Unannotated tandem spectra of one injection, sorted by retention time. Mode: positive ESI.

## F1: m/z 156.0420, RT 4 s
72.937:62 73.938:3 74.097:16 90.948:25 102.948:2 108.958:7 113.964:100 114.949:2 114.966:6 115.964:7 130.063:11 131.974:56 132.959:10 133.975:3 144.966:2 149.985:2 150.969:2 156.042:90

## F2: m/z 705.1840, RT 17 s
158.964:7 191.039:7 200.975:26 201.005:5 227.284:4 279.039:8 293.054:9 302.045:6 352.937:6 362.098:25 363.059:8 411.223:5 423.082:72 485.306:30 486.306:6 543.134:85 544.131:7 705.184:100

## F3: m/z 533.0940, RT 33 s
132.958:16 158.974:31 167.071:46 168.958:24 170.974:22 174.969:17 186.969:23 198.969:37 200.985:100 216.980:45 222.969:16 234.990:91 239.000:23 281.010:28 300.999:16 319.012:19 349.023:17 383.042:37

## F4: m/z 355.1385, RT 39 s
132.158:3 178.073:19 181.087:3 184.074:3 185.048:5 189.044:4 203.058:9 213.021:6 215.002:4 215.024:12 215.059:26 224.078:28 233.070:3 236.090:3 275.057:4 337.087:3 337.126:10 355.138:100

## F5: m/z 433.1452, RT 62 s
109.093:5 117.129:5 123.044:7 181.049:100 247.084:6 264.821:5 270.153:10 271.165:26 343.138:6 403.133:6

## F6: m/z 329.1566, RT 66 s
65.073:3 70.065:4 108.967:3 109.065:5 187.028:4 250.975:4 311.145:5 329.157:100

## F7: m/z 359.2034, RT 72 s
75.036:4 89.909:3 102.092:4 123.044:5 145.954:4 179.068:7 202.940:4 203.054:6 209.060:5 302.101:4 359.205:100

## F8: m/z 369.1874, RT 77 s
54.051:3 56.004:3 66.017:3 72.937:4 83.962:3 194.225:4 203.059:6 211.028:4 213.043:4 229.018:9 229.038:44 245.010:29 247.050:8 334.998:4 369.189:100

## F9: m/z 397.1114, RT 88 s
235.058:11 255.031:7 257.069:9 360.758:8 397.106:100

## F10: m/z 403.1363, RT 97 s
51.005:23 84.942:31 149.088:39 241.157:100

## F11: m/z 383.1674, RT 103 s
58.044:3 158.845:3 268.063:4 383.168:100

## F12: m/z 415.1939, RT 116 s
60.081:2 86.097:14 89.060:4 99.044:2 104.107:4 123.044:3 125.000:4 137.059:2 149.060:3 184.073:100 185.077:9 215.920:2 217.039:7 227.060:2 233.011:4 253.155:4 299.950:2 415.193:36

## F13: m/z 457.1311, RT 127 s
91.054:10 95.010:3 113.021:4 174.969:2 185.042:7 198.968:4 216.980:3 220.034:3 223.005:3 234.989:10 241.016:4 243.053:6 259.026:5 259.078:5 261.063:2 325.037:37 326.040:2 457.131:100

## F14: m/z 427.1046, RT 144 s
140.999:2 150.077:8 184.074:4 197.027:3 199.006:4 217.017:2 223.006:3 241.016:83 242.019:5 259.026:100 260.029:6 277.037:8 282.042:2 295.115:2 409.097:3 409.229:3 427.106:39

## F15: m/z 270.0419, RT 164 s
93.070:2 97.065:2 99.044:2 101.060:2 105.070:2 107.086:2 109.065:2 111.080:2 123.080:2 125.096:2 170.118:3 211.005:9 229.016:14 247.026:100 248.029:3 251.128:2 265.037:5 270.043:2

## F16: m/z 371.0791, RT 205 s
81.034:5 105.033:29 150.984:44 177.000:6 179.001:14 182.974:6 194.974:9 197.012:76 212.984:35 215.023:25 220.990:18 239.000:45 265.016:65 267.054:28 283.026:100 284.029:7 285.064:6 371.080:20

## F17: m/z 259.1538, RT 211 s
55.055:11 57.034:19 67.055:11 69.070:32 79.054:12 81.070:39 93.070:29 95.086:17 97.065:16 97.101:27 111.117:13 121.101:76 139.112:100 149.096:11 185.117:11 203.128:81 215.128:16 259.153:70

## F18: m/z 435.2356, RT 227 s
93.070:4 95.049:3 95.086:3 99.044:5 107.085:5 109.065:5 111.081:4 119.086:4 121.101:3 123.080:4 125.096:7 145.101:4 149.096:4 165.091:4 183.102:4 377.233:4 417.221:4 435.229:100

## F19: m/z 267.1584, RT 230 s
81.070:16 93.070:17 95.086:17 99.044:28 107.085:17 109.065:16 111.080:16 121.101:16 123.081:18 135.080:20 149.096:20 163.112:15 189.128:15 191.107:17 209.117:60 231.138:19 249.148:37 267.157:100

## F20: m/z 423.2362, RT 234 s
83.050:6 85.065:7 93.070:8 95.049:9 95.086:9 97.065:7 99.044:10 107.086:8 109.065:10 111.081:7 119.086:8 121.101:8 123.042:9 125.096:10 135.081:7 149.096:9 153.092:6 423.240:100

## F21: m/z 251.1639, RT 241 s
81.070:13 93.070:13 95.086:17 99.044:11 105.070:12 107.086:23 109.065:13 111.081:9 121.101:10 123.080:15 133.101:10 135.081:9 145.101:11 147.117:14 175.112:9 191.106:10 233.154:15 251.163:100

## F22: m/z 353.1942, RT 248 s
81.070:13 93.070:15 99.044:20 99.080:12 107.086:15 109.065:12 109.101:13 119.086:11 121.102:13 123.080:19 125.096:17 127.112:18 165.091:23 183.102:23 195.101:20 289.074:14 334.204:13 353.191:100

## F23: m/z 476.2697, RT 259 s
93.070:54 95.049:53 95.086:58 99.044:95 107.086:95 109.065:88 109.101:61 119.086:50 121.101:50 123.081:64 125.096:100 127.112:45 133.102:66 135.081:56 137.096:45 149.096:63 163.112:52 205.123:50

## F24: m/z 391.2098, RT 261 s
71.049:3 81.070:3 93.070:4 95.086:5 99.044:6 107.086:5 109.065:5 119.085:3 121.101:3 123.081:5 125.096:6 127.112:6 133.101:3 135.080:5 149.096:4 161.096:5 163.112:4 391.209:100

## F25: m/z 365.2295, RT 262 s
71.049:5 81.070:6 93.070:7 95.049:6 95.085:5 99.044:5 107.086:7 109.065:8 119.086:5 123.080:8 125.096:7 127.112:7 133.101:5 149.096:5 163.039:7 165.091:6 197.012:5 365.231:100

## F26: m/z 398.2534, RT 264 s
81.070:48 97.101:31 99.044:44 107.086:48 109.065:42 109.101:49 111.081:32 123.080:32 125.096:44 149.096:40 163.112:31 167.107:33 191.107:32 208.134:37 209.117:82 226.143:60 240.159:63 398.258:100

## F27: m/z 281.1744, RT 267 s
71.086:41 81.070:78 93.070:82 95.049:48 95.086:86 107.086:64 109.065:60 111.081:45 119.086:45 123.081:57 125.096:49 133.101:41 135.080:44 137.096:52 153.091:43 221.154:46 245.155:79 263.164:100

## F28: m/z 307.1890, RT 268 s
81.070:16 83.049:14 93.070:15 95.086:20 99.044:20 107.086:16 121.101:15 123.080:20 125.096:14 135.080:17 137.096:17 141.091:15 149.060:18 149.096:30 163.112:20 209.116:23 289.180:29 307.189:100

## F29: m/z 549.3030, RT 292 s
83.049:9 93.070:20 95.085:17 99.044:22 107.086:10 109.065:19 109.101:9 123.042:19 123.080:21 125.096:18 151.074:9 184.074:22 191.105:17 207.099:19 307.151:10 433.221:18 491.261:9 549.296:100

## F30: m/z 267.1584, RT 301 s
69.070:12 81.070:19 93.070:12 95.086:20 99.044:12 99.081:13 107.086:16 109.065:14 119.086:18 123.081:16 133.101:11 149.096:13 163.112:14 191.107:11 209.117:24 249.148:21 249.185:13 267.157:100

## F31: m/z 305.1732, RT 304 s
71.086:7 81.070:9 93.070:8 95.086:9 99.044:6 99.080:6 105.070:6 107.086:9 109.065:11 119.086:6 123.081:7 133.101:6 135.080:12 149.096:6 151.112:6 161.096:6 287.164:12 305.172:100

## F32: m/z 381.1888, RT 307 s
67.055:2 81.070:5 93.070:4 95.085:5 107.086:4 109.065:4 123.081:3 125.096:4 127.112:4 135.080:3 153.091:4 165.090:3 193.084:9 211.094:100 212.097:3 317.120:5 319.135:9 381.189:52

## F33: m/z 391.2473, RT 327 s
71.049:8 81.070:17 93.070:8 95.049:15 95.086:22 99.044:13 107.086:16 109.065:8 109.101:16 121.101:8 123.081:13 125.096:16 127.112:16 135.080:8 149.024:24 161.096:13 221.117:20 391.251:100

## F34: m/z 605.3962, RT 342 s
69.034:7 71.085:5 81.070:7 89.060:12 95.085:7 105.070:6 107.085:9 109.065:7 111.080:8 123.080:9 125.096:7 127.112:7 133.086:6 149.096:6 187.930:7 297.112:6 447.345:9 605.393:100

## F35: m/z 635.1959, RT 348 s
105.034:83 149.060:100 150.063:4 150.984:15 194.974:3 212.985:14 220.990:11 239.000:26 265.016:31 283.026:53 284.030:3 325.016:17 343.027:11 363.162:3 369.043:15 387.053:16 555.240:5 635.196:3

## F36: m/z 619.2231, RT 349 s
105.034:25 149.060:81 150.063:4 172.943:4 179.002:16 197.012:100 215.023:34 223.028:16 267.054:53 285.064:12 327.053:17 345.062:5 371.080:43 419.238:4 446.328:4 451.037:53 469.048:34 619.224:58

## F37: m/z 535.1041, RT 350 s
105.034:42 105.070:2 149.060:100 150.063:5 150.984:12 177.000:2 194.974:2 195.011:2 212.985:10 220.990:4 239.000:16 265.016:19 283.026:32 317.012:2 343.027:9 491.078:4

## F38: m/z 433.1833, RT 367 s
93.070:1 277.005:1 351.131:3 387.151:22 405.162:100 406.165:11 423.173:15 424.178:1 428.179:4

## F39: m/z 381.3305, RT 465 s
115.964:6 129.048:21 145.043:21 180.044:6 284.222:29 381.329:100

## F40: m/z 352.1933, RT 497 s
52.944:3 57.070:3 72.938:3 111.118:3 113.883:3 115.995:3 204.097:4 251.727:4 307.135:27 309.151:34 311.166:13 325.146:4 327.162:24 329.177:100 347.187:38 348.191:5

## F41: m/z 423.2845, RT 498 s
57.070:5 77.095:4 142.822:5 180.991:16 185.816:5 294.292:5 333.133:11 423.284:100

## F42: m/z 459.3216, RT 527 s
81.070:6 89.060:11 133.086:6 135.117:4 211.932:5 275.274:9 459.323:100

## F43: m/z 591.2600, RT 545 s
71.074:6 160.173:6 160.835:7 204.176:6 348.874:10 366.884:29 455.136:8 591.260:100

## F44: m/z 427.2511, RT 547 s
121.846:5 128.139:6 197.011:9 198.991:11 213.007:22 214.986:60 229.002:100 230.981:12 232.996:28 247.012:38 248.993:8 249.309:6 265.074:22 271.078:6 281.069:10 297.065:29 347.154:6 427.252:71

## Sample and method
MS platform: Q Exactive
This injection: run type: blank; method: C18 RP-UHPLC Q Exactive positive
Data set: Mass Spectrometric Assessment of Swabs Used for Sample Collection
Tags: Swab, metabolomics, GNPS, feces
